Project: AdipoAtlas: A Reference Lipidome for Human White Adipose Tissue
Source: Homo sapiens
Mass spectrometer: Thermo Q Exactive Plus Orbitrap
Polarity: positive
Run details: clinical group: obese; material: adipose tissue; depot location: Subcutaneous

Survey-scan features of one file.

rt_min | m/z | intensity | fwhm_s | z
17.96 | 807.574 | 1.1e6 | 11 | -
17.96 | 779.603 | 1.0e6 | 14 | -
17.96 | 760.538 | 6.8e5 | 4 | -
18.00 | 760.620 | 1.1e6 | 3 | -
18.00 | 144.982 | 5.5e6 | 6 | -
18.00 | 214.084 | 1.2e6 | 5 | -
18.01 | 836.616 | 4.2e6 | 13 | 1
18.01 | 718.538 | 3.4e6 | 10 | 1
18.01 | 102.092 | 2.5e6 | 8 | -
18.01 | 808.075 | 9.5e5 | 11 | -
18.01 | 596.524 | 7.7e5 | 10 | 1
18.02 | 658.540 | 2.3e6 | 11 | 1
18.02 | 744.553 | 1.6e6 | 11 | 1
18.02 | 797.624 | 1.5e6 | 11 | -
18.02 | 900.569 | 1.1e6 | 10 | -
18.02 | 746.570 | 7.7e5 | 15 | -
18.02 | 848.556 | 7.5e5 | 9 | -
18.04 | 141.000 | 4.0e6 | 4 | -
18.05 | 118.065 | 2.2e6 | 11 | -
18.05 | 159.030 | 9.4e5 | 4 | -
18.05 | 760.621 | 6.1e5 | 6 | -
18.06 | 146.980 | 2.9e6 | 12 | -
18.06 | 850.553 | 1.8e6 | 18 | 1
18.07 | 738.542 | 1.0e6 | 9 | 1
18.07 | 838.622 | 6.3e5 | 13 | -
18.07 | 214.095 | 1.1e6 | 10 | -
18.08 | 706.574 | 6.0e5 | 15 | -
18.10 | 214.097 | 6.6e5 | 3 | -
18.11 | 102.092 | 2.9e6 | 3 | -
18.11 | 820.582 | 6.2e5 | 10 | 2
18.12 | 159.011 | 2.1e6 | 4 | -
18.13 | 813.619 | 2.4e6 | 11 | 1
18.13 | 756.589 | 1.8e6 | 12 | 1
18.13 | 790.535 | 1.5e6 | 9 | 1
18.13 | 796.076 | 1.0e6 | 13 | -
18.13 | 782.605 | 9.4e5 | 12 | -
18.13 | 820.622 | 7.9e5 | 10 | 1
18.13 | 816.586 | 6.2e5 | 8 | -
18.13 | 149.023 | 2.0e6 | 7 | -
18.14 | 141.000 | 5.1e6 | 7 | -
18.14 | 214.084 | 1.3e6 | 12 | -
18.15 | 795.574 | 1.1e6 | 13 | -
18.17 | 212.074 | 2.2e6 | 25 | -
18.17 | 214.095 | 1.2e6 | 14 | -
18.18 | 819.608 | 7.1e5 | 13 | -
18.19 | 748.585 | 3.0e6 | 19 | 1
18.19 | 232.119 | 9.1e5 | 10 | -
18.20 | 214.084 | 1.3e6 | 7 | -
18.21 | 102.092 | 3.0e6 | 4 | -
18.23 | 184.073 | 2.2e6 | 7 | -
18.23 | 809.083 | 2.1e6 | 11 | -
18.23 | 824.556 | 1.7e6 | 14 | 1
18.23 | 818.605 | 1.0e6 | 15 | -
18.23 | 790.612 | 8.3e5 | 13 | 1
18.24 | 876.569 | 3.7e6 | 15 | 1
18.25 | 141.000 | 4.7e6 | 9 | -
18.26 | 159.011 | 1.9e6 | 4 | -
18.26 | 102.092 | 2.8e6 | 5 | -
18.28 | 214.084 | 1.4e6 | 8 | -
18.29 | 118.065 | 2.1e6 | 10 | -
18.29 | 159.011 | 2.0e6 | 4 | -
18.29 | 199.189 | 1.7e6 | 5 | -
18.30 | 215.089 | 1.8e6 | 255 | -
18.31 | 752.558 | 2.4e6 | 11 | 1
18.31 | 766.535 | 6.8e5 | 10 | 1
18.33 | 744.553 | 3.7e6 | 11 | 1
18.34 | 118.065 | 2.1e6 | 3 | -
18.34 | 159.011 | 1.9e6 | 4 | -
18.34 | 810.585 | 7.5e5 | 6 | -
18.35 | 149.023 | 2.0e6 | 15 | -
18.35 | 755.603 | 6.1e5 | 10 | 1
18.39 | 285.242 | 3.1e6 | 8 | 1
18.39 | 118.065 | 2.1e6 | 6 | -
18.39 | 639.496 | 2.0e6 | 9 | 1
18.39 | 579.438 | 1.3e6 | 10 | 1
18.39 | 1129.955 | 8.8e5 | 10 | -
18.39 | 541.483 | 8.2e5 | 10 | -
18.39 | 634.540 | 2.4e6 | 8 | 1
18.39 | 733.621 | 2.1e6 | 15 | 1
18.39 | 524.540 | 1.7e6 | 8 | -
18.39 | 776.558 | 1.5e6 | 9 | 1
18.39 | 681.485 | 5.7e5 | 12 | -
18.40 | 605.454 | 3.8e6 | 12 | 1
18.40 | 586.531 | 3.5e6 | 10 | -
18.40 | 591.487 | 2.7e6 | 9 | -
18.40 | 314.277 | 9.2e5 | 10 | -
18.40 | 340.292 | 5.9e5 | 9 | -
18.41 | 159.011 | 2.1e6 | 4 | -
18.41 | 1130.959 | 7.7e5 | 9 | -
18.42 | 214.094 | 1.2e6 | 5 | -
18.42 | 159.030 | 1.0e6 | 11 | -
18.44 | 214.085 | 8.5e5 | 6 | -
18.45 | 313.273 | 5.1e6 | 9 | -
18.45 | 660.556 | 4.8e6 | 9 | 1
18.45 | 665.511 | 4.2e6 | 11 | 1
18.45 | 339.289 | 2.5e6 | 9 | -
18.45 | 567.498 | 2.1e6 | 9 | 1
18.45 | 1155.971 | 1.3e6 | 8 | 1
18.45 | 228.069 | 8.3e5 | 397 | 1
18.45 | 797.652 | 7.6e5 | 26 | 1
18.45 | 657.467 | 6.0e5 | 10 | 1
18.45 | 525.543 | 5.7e5 | 9 | -
18.45 | 311.258 | 4.2e6 | 9 | 1
18.45 | 796.622 | 1.8e6 | 10 | 1
18.45 | 184.073 | 1.7e6 | 10 | -
18.45 | 772.611 | 9.3e5 | 11 | -
18.45 | 691.527 | 9.3e5 | 9 | 1
18.45 | 1181.987 | 8.9e5 | 6 | 1
18.45 | 686.571 | 8.1e5 | 10 | 1
18.45 | 837.620 | 6.8e5 | 13 | -
18.47 | 102.092 | 3.1e6 | 4 | 1
18.48 | 146.980 | 3.1e6 | 18 | -
18.48 | 114.092 | 1.5e6 | 13 | -
18.48 | 836.617 | 1.3e6 | 11 | -
18.48 | 573.541 | 6.5e5 | 8 | -
18.49 | 551.559 | 2.2e6 | 10 | -
18.50 | 118.065 | 2.1e6 | 8 | -
18.51 | 141.000 | 5.3e6 | 8 | -
18.51 | 177.055 | 2.4e6 | 48 | -
18.51 | 214.095 | 1.4e6 | 22 | -
18.52 | 550.556 | 5.7e6 | 9 | -
18.52 | 572.538 | 1.4e6 | 9 | -
18.52 | 746.624 | 9.0e5 | 10 | -
18.53 | 214.084 | 1.7e6 | 13 | -
18.53 | 721.583 | 6.3e5 | 9 | 1
18.54 | 149.023 | 2.4e6 | 3 | -
18.55 | 745.621 | 2.3e6 | 13 | -
18.55 | 184.073 | 2.1e6 | 8 | -
18.55 | 572.525 | 1.2e6 | 26 | -
18.55 | 796.583 | 7.6e5 | 13 | 1
18.55 | 902.585 | 5.8e5 | 7 | 1
18.56 | 774.600 | 5.9e6 | 19 | 1
18.56 | 740.556 | 4.4e6 | 10 | 1
18.56 | 834.598 | 3.7e6 | 11 | 1
18.56 | 102.092 | 3.1e6 | 7 | -
18.56 | 816.587 | 2.7e6 | 12 | 1
18.56 | 800.616 | 8.6e5 | 12 | -
18.56 | 834.559 | 6.7e5 | 9 | 1
18.57 | 214.084 | 1.2e6 | 4 | -
18.59 | 159.011 | 2.1e6 | 5 | -
18.60 | 141.000 | 5.0e6 | 7 | -
18.60 | 146.980 | 2.8e6 | 5 | -
18.63 | 702.543 | 6.1e6 | 11 | 1
18.63 | 728.558 | 2.1e6 | 11 | -
18.63 | 820.621 | 1.3e6 | 22 | 1
18.63 | 770.569 | 1.0e6 | 10 | 1
18.63 | 771.635 | 9.8e5 | 14 | -
18.64 | 102.092 | 2.8e6 | 4 | -
18.64 | 149.023 | 2.3e6 | 8 | -
18.64 | 724.524 | 1.0e6 | 8 | 1
18.65 | 617.502 | 3.2e6 | 14 | -
18.65 | 602.522 | 2.5e6 | 8 | 1
18.66 | 214.084 | 1.5e6 | 12 | -
18.66 | 577.510 | 1.2e6 | 9 | -
18.67 | 118.065 | 2.1e6 | 4 | -
18.68 | 601.519 | 5.0e6 | 9 | -
18.68 | 184.073 | 1.3e6 | 9 | -
18.68 | 822.637 | 6.9e5 | 27 | -
18.69 | 337.273 | 3.1e6 | 9 | 1
18.69 | 657.485 | 2.5e6 | 15 | 1
18.69 | 754.565 | 2.2e6 | 9 | -
18.69 | 632.473 | 2.0e6 | 16 | -
18.69 | 593.514 | 1.9e6 | 10 | 1
18.69 | 619.529 | 1.6e6 | 10 | 1
18.70 | 118.065 | 2.2e6 | 4 | -
18.71 | 159.011 | 1.9e6 | 5 | -
18.74 | 631.470 | 4.3e6 | 16 | -
18.75 | 102.092 | 3.1e6 | 3 | -
18.75 | 774.540 | 2.8e6 | 11 | 1
18.75 | 769.591 | 1.5e6 | 16 | -
18.75 | 778.574 | 1.3e6 | 9 | 1
18.75 | 537.488 | 1.1e6 | 13 | 1
18.75 | 796.522 | 7.5e5 | 10 | 1
18.78 | 768.588 | 2.9e6 | 18 | -
18.79 | 118.065 | 2.0e6 | 5 | -
18.81 | 214.095 | 1.4e6 | 13 | -
18.83 | 141.000 | 5.2e6 | 17 | -
18.83 | 214.084 | 1.5e6 | 5 | -
18.83 | 149.023 | 2.3e6 | 7 | -
18.85 | 214.085 | 1.5e6 | 8 | -
18.85 | 742.573 | 1.4e6 | 16 | 1
18.85 | 758.221 | 1.0e6 | 8 | 1
18.85 | 665.511 | 5.9e5 | 10 | 1
18.86 | 102.092 | 3.2e6 | 13 | -
18.86 | 792.587 | 2.2e6 | 18 | 1
18.86 | 588.533 | 2.0e6 | 8 | 1
18.86 | 114.092 | 1.5e6 | 20 | -
18.86 | 818.603 | 1.1e6 | 12 | 1
18.88 | 149.023 | 2.3e6 | 3 | -
18.88 | 118.065 | 2.0e6 | 4 | -
18.89 | 164.013 | 9.9e5 | 81 | -
18.90 | 566.551 | 1.2e6 | 10 | -
18.90 | 226.951 | 1.1e6 | 20 | -
18.90 | 288.922 | 5.9e5 | 19 | -
18.92 | 146.980 | 3.3e6 | 38 | -
18.92 | 728.559 | 2.6e6 | 11 | 1
18.92 | 838.632 | 2.5e6 | 13 | 1
18.92 | 662.572 | 1.2e6 | 12 | 1
18.92 | 125.986 | 8.9e5 | 119 | -
18.92 | 860.613 | 5.8e5 | 7 | -
